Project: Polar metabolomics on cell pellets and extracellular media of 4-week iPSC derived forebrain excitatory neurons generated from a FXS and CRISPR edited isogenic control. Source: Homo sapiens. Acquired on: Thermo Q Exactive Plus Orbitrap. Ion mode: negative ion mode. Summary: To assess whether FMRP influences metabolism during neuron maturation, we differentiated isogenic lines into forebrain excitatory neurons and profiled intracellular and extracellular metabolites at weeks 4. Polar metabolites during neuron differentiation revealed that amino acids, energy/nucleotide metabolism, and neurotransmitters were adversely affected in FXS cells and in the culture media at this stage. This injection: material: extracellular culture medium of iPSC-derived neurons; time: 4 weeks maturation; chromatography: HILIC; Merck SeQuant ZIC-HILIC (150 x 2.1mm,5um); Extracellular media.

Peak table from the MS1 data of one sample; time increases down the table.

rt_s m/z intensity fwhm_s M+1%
6 211.062 3.0e5 7 -
6 243.089 2.1e5 7 -
9 208.072 2.1e5 9 -
11 147.043 3.4e5 11 -
11 217.092 2.6e5 7 -
11 224.069 2.5e5 6 -
11 233.079 2.2e5 4 -
11 244.103 2.2e5 4 -
12 194.905 3.6e5 31 -
15 220.084 6.2e5 6 -
15 148.087 3.1e5 13 -
15 234.063 2.6e5 6 -
15 240.108 2.2e5 4 -
16 134.046 9.7e5 6 -
16 107.011 3.5e5 24 -
16 76.969 2.5e5 17 -
18 188.065 2.7e5 10 -
18 162.054 2.7e5 21 -
18 93.019 2.7e5 6 -
18 153.041 2.2e5 6 -
18 214.092 2.2e5 9 -
18 139.070 2.2e5 11 -
18 91.012 2.2e5 9 -
19 106.043 5.9e5 13 -
19 106.004 4.0e5 19 -
19 185.057 3.6e5 30 -
19 228.100 2.9e5 7 -
19 106.075 2.6e5 7 -
19 165.030 2.6e5 11 -
19 197.046 2.6e5 7 -
19 147.038 2.5e5 7 -
19 195.088 2.2e5 10 -
19 225.078 2.2e5 7 -
21 80.000 7.2e5 23 -
22 106.047 5.8e5 29 -
22 121.029 3.8e5 7 -
22 131.009 3.2e5 19 -
22 142.061 3.0e5 6 -
22 129.091 2.7e5 13 -
22 143.046 2.4e5 9 -
24 106.036 6.0e5 19 -
24 156.041 3.1e5 24 -
24 101.982 3.0e5 20 -
24 142.050 2.3e5 7 -
25 73.028 2.6e5 24 -
26 205.109 3.0e5 14 -
26 219.052 2.5e5 6 -
26 161.035 2.2e5 6 -
28 203.068 3.1e5 24 -
28 76.969 2.9e5 13 -
28 156.031 2.8e5 19 -
28 178.025 2.5e5 33 -
29 77.013 3.6e5 19 -
29 129.032 2.5e5 24 -
29 174.050 2.5e5 6 -
29 266.080 2.5e5 7 -
29 199.170 2.3e5 16 -
29 242.116 2.3e5 4 -
31 125.054 3.4e5 44 -
31 80.024 3.3e5 6 -
31 145.059 3.0e5 30 -
31 91.012 2.6e5 6 -
32 101.023 2.6e5 34 -
32 188.065 2.2e5 6 -
34 148.087 2.5e5 14 -
34 147.043 2.5e5 10 -
35 134.046 7.7e5 36 -
35 106.048 5.9e5 10 -
35 142.050 2.3e5 6 -
38 121.029 3.3e5 11 -
39 214.092 2.5e5 27 -
39 106.045 2.3e5 9 -
39 209.058 2.2e5 13 -
41 106.036 6.1e5 11 -
41 166.025 2.8e5 6 -
41 162.054 2.7e5 9 -
41 213.053 2.3e5 13 -
41 115.039 2.2e5 11 -
42 76.969 2.2e5 10 -
45 133.014 3.9e5 46 -
45 131.009 3.2e5 11 -
45 178.081 2.8e5 24 -
45 82.048 2.4e5 23 -
45 204.077 2.1e5 9 -
45 126.055 2.1e5 11 -
46 260.079 2.9e5 4 -
46 205.109 2.8e5 11 -
46 174.049 2.6e5 10 -
46 229.120 2.3e5 6 -
46 229.092 2.2e5 4 -
49 80.024 3.0e5 11 -
51 106.029 2.7e5 7 -
51 117.028 2.2e5 6 -
52 80.000 7.5e5 9 -
52 190.081 3.5e5 23 -
52 107.011 3.4e5 10 -
52 98.011 3.3e5 7 -
52 147.043 3.3e5 19 -
52 121.998 3.2e5 11 -
52 133.999 2.9e5 39 -
52 209.067 2.7e5 10 -
52 103.016 2.5e5 7 -
52 147.038 2.3e5 13 -
52 153.041 2.2e5 7 -
52 169.061 2.1e5 7 -
54 127.014 3.9e5 70 -
54 156.041 3.8e5 16 -
54 101.982 3.4e5 7 -
54 82.016 3.3e5 11 -
54 154.025 3.3e5 44 -
54 77.013 3.0e5 19 -
54 79.016 2.7e5 7 -
54 124.998 2.5e5 7 -
54 195.088 2.5e5 11 -
54 107.031 2.2e5 6 -
55 109.051 2.7e5 23 -
58 106.048 6.5e5 9 -
58 208.062 2.6e5 10 -
58 211.062 2.2e5 6 -
59 106.035 3.9e5 16 -
61 76.969 2.7e5 9 -
62 121.029 3.4e5 9 -
64 131.009 2.5e5 16 -
64 234.063 2.4e5 13 -
65 80.000 6.1e5 17 -
65 96.019 4.3e5 17 -
65 107.011 4.2e5 14 -
65 163.025 4.0e5 37 -
65 109.998 3.8e5 29 -
65 198.042 3.7e5 21 -
65 185.057 3.6e5 9 -
65 108.027 3.6e5 57 -
65 93.019 3.4e5 54 -
65 174.086 3.3e5 42 -
65 147.075 3.2e5 13 -
65 185.070 3.2e5 16 -
65 142.061 2.8e5 21 -
65 165.066 2.8e5 24 -
65 147.043 2.8e5 24 -
65 203.068 2.8e5 7 -
65 101.982 2.8e5 19 -
65 209.068 2.7e5 16 -
65 219.052 2.6e5 17 -
65 204.077 2.6e5 10 -
65 188.065 2.6e5 10 -
65 153.077 2.5e5 7 -
65 122.043 2.5e5 10 -
65 153.041 2.4e5 6 -
65 223.083 2.1e5 9 -
66 163.069 4.4e5 17 -
66 160.087 4.1e5 74 -
66 137.058 4.1e5 11 -
66 208.062 4.1e5 7 -
66 145.059 3.9e5 40 -
66 173.065 3.9e5 11 -
66 156.031 3.3e5 9 -
66 163.050 3.3e5 9 -
66 192.041 3.3e5 10 -
66 192.052 3.1e5 30 -
66 166.025 3.1e5 14 -
66 167.045 3.1e5 34 -
66 217.109 3.1e5 69 -
66 195.088 2.9e5 27 -
66 148.087 2.7e5 16 -
66 178.081 2.7e5 19 -
66 225.078 2.4e5 7 -
66 209.058 2.4e5 9 -
66 211.081 2.4e5 6 -
66 101.034 2.3e5 16 -
66 178.025 2.3e5 9 -
68 129.055 2.9e5 27 -
71 84.019 5.7e5 19 -
71 156.041 3.2e5 16 -
71 115.039 2.6e5 13 -
72 134.046 6.7e5 7 -
72 129.030 4.0e5 26 -
72 121.998 4.0e5 16 -
72 80.024 3.1e5 9 -
72 154.025 3.0e5 29 -
72 171.102 2.4e5 6 -
74 101.023 2.2e5 11 -
75 195.052 2.9e5 7 -
75 246.063 2.7e5 4 -
75 76.969 2.6e5 7 -
75 153.041 2.4e5 7 -
75 224.069 2.4e5 4 -
75 284.091 2.1e5 7 -
77 147.075 3.1e5 17 -
77 103.015 2.2e5 7 -
78 147.038 3.5e5 10 -
78 126.935 2.9e5 11 -
78 106.029 2.5e5 6 -
79 129.031 3.3e5 36 -
81 132.029 4.0e5 17 -
81 96.019 3.8e5 13 -
81 112.014 3.6e5 84 -
81 148.087 2.5e5 19 -
81 77.013 2.4e5 13 -
81 131.009 2.4e5 6 -
81 133.999 2.3e5 6 -
81 219.052 2.2e5 11 -
82 190.081 3.5e5 17 -
84 220.084 5.3e5 9 -
84 106.036 4.9e5 13 -
84 126.935 3.2e5 34 -
84 101.982 2.5e5 7 -
84 165.066 2.4e5 17 -
84 109.051 2.3e5 16 -
84 214.092 2.2e5 16 -
84 129.032 2.2e5 9 -
85 83.032 2.9e5 11 -
85 166.025 2.5e5 11 -
85 165.030 2.3e5 17 -
87 73.028 2.7e5 20 -
88 106.043 4.8e5 6 -
88 110.071 3.7e5 29 -
88 192.041 3.0e5 23 -
88 162.041 2.7e5 13 -
88 262.095 2.4e5 7 -
88 169.061 2.1e5 6 -
89 80.000 6.8e5 6 -
89 106.036 5.3e5 6 -
89 101.034 2.5e5 9 -
89 234.063 2.3e5 14 -
89 126.066 2.2e5 10 -
89 103.015 2.1e5 6 -
91 76.969 2.8e5 33 -
91 205.159 2.6e5 19 -
91 101.023 2.2e5 9 -
92 171.138 2.5e5 29 -
94 106.036 4.4e5 11 -
94 116.927 2.2e5 14 -
98 106.044 5.7e5 11 -
98 144.043 5.4e5 19 -
98 188.046 3.5e5 16 -
98 211.062 3.4e5 7 -
98 188.065 3.2e5 6 -
98 174.049 2.8e5 6 -
98 197.046 2.7e5 23 -
98 202.109 2.7e5 9 -
98 209.057 2.7e5 7 -
98 167.045 2.4e5 9 -
98 147.075 2.3e5 6 -
98 223.083 2.3e5 4 -
101 106.036 4.1e5 6 -
102 121.029 2.6e5 6 -
102 73.028 2.3e5 16 -
102 169.097 2.1e5 9 -
104 132.029 3.2e5 10 -
104 121.998 3.1e5 6 -
104 83.032 3.0e5 16 -
104 105.032 3.0e5 29 -
104 165.066 2.7e5 16 -
105 104.024 1.2e6 7 -
105 80.000 5.2e5 7 -
105 154.025 3.5e5 11 -
105 139.014 3.5e5 10 -
105 181.072 3.4e5 10 -
105 112.998 3.4e5 6 -
105 125.054 3.3e5 23 -
105 101.982 2.9e5 17 -
105 129.031 2.9e5 13 -
105 133.999 2.7e5 19 -
105 77.013 2.5e5 6 -
107 122.054 3.3e5 20 -
107 129.055 3.1e5 40 -
107 93.019 3.0e5 17 -
107 199.170 2.8e5 27 -
107 151.014 2.7e5 6 -
107 209.068 2.5e5 9 -
107 162.054 2.5e5 10 -
107 147.075 2.4e5 10 -
107 183.031 2.2e5 16 -
107 203.068 2.1e5 13 -
108 133.015 3.4e5 9 -
108 185.070 3.3e5 10 -
108 112.014 3.2e5 11 -
108 101.023 2.7e5 9 -
108 162.041 2.5e5 14 -
109 298.142 2.3e5 6 -
114 116.927 2.6e5 9 -
115 297.153 3.8e5 10 -
115 211.081 2.9e5 11 -
117 223.028 1.0e6 13 -
117 313.079 7.2e5 13 -
117 188.046 4.2e5 18 -
117 137.058 3.9e5 7 -
117 120.032 3.8e5 18 -
117 173.065 3.1e5 13 -
117 188.065 3.0e5 23 -
118 447.135 1.1e6 7 17
118 148.062 9.1e5 16 -
118 141.020 7.6e5 18 -
118 106.044 6.8e5 9 -
118 139.014 5.2e5 17 -
118 122.054 4.7e5 16 -
118 234.099 4.6e5 19 -
118 120.043 4.3e5 11 -
118 110.071 4.3e5 23 -
118 195.052 4.2e5 6 -
118 112.003 4.1e5 11 -
118 163.025 4.0e5 7 -
118 133.015 4.0e5 7 -
118 269.080 3.9e5 6 -
118 190.081 3.8e5 24 -
118 108.027 3.8e5 9 -
118 109.051 3.6e5 13 -
118 199.081 3.6e5 36 -
118 174.086 3.4e5 17 -
118 209.067 3.3e5 7 -
118 142.061 3.2e5 6 -
118 219.052 3.1e5 11 -
118 253.217 3.0e5 10 -
118 166.025 2.9e5 7 -
118 112.014 2.9e5 20 -
118 101.982 2.9e5 6 -
118 178.025 2.9e5 7 -
118 166.040 2.8e5 6 -
118 103.016 2.8e5 6 -
118 202.109 2.8e5 20 -
118 148.087 2.8e5 14 -
118 106.032 2.8e5 6 -
118 162.054 2.7e5 7 -
118 272.116 2.7e5 4 -
118 224.069 2.6e5 9 -
118 178.098 2.6e5 13 -
118 233.104 2.5e5 16 -
118 258.111 2.5e5 4 -
118 223.083 2.4e5 7 -
118 255.064 2.4e5 4 -
118 205.109 2.4e5 7 -
118 246.063 2.3e5 9 -
118 213.097 2.2e5 7 -
118 228.100 2.1e5 4 -
118 297.047 3.4e5 11 -
119 251.202 5.5e5 9 11
119 175.025 5.3e5 17 -
119 174.030 5.0e5 14 -
119 215.105 4.2e5 20 -
119 96.019 3.9e5 10 -
119 72.992 3.5e5 14 -
119 197.046 3.4e5 14 -
119 181.072 3.4e5 17 -
119 93.019 3.1e5 7 -
119 147.075 3.0e5 9 -
119 225.053 2.2e5 7 -
119 300.122 2.2e5 6 -
119 230.088 2.1e5 4 -
120 227.201 6.6e5 10 -
121 225.186 5.0e5 9 11
121 156.031 4.4e5 18 -
121 192.089 3.9e5 14 -
121 185.057 3.7e5 17 -
121 374.245 3.5e5 9 -
121 160.087 3.1e5 33 -
121 284.090 2.3e5 4 -
121 252.073 2.1e5 4 -
121 236.095 4.7e5 9 -
122 199.170 7.3e5 11 -
122 106.036 6.0e5 20 -
122 115.039 2.6e5 7 -
124 78.956 6.1e5 7 -
124 220.084 4.6e5 4 -
124 204.052 4.0e5 14 -
124 205.159 3.9e5 24 -
124 129.055 3.7e5 8 -
124 165.066 3.1e5 14 -
124 269.140 2.7e5 10 -
124 238.093 2.6e5 6 -
124 242.079 2.3e5 4 -
124 347.138 2.1e5 3 -
125 198.042 4.4e5 14 -
125 145.059 4.0e5 33 -
125 156.041 3.9e5 8 -
125 109.998 3.9e5 17 -
125 420.069 3.1e5 20 -
125 468.213 3.0e5 10 -
125 192.052 2.9e5 7 -
125 126.066 2.8e5 27 -
125 213.053 2.5e5 6 -
125 234.063 2.4e5 11 -
125 183.031 2.3e5 6 -
125 468.065 5.1e5 10 -
126 104.143 5.3e5 6 -
126 85.028 2.3e5 6 -
127 468.464 4.6e5 4 -
127 482.109 4.3e5 10 -
127 484.124 3.5e5 11 -
128 499.111 1.2e6 8 -
128 117.033 9.2e5 10 -
128 171.138 8.2e5 13 -
128 147.075 3.0e5 7 -
128 80.024 3.0e5 10 -
128 629.200 2.2e5 4 -
128 233.561 3.2e5 7 -
128 575.178 3.0e5 8 -
128 490.112 2.3e5 17 -
129 78.958 1.3e6 6 -
129 83.032 3.3e5 7 -
130 468.195 6.9e5 7 -
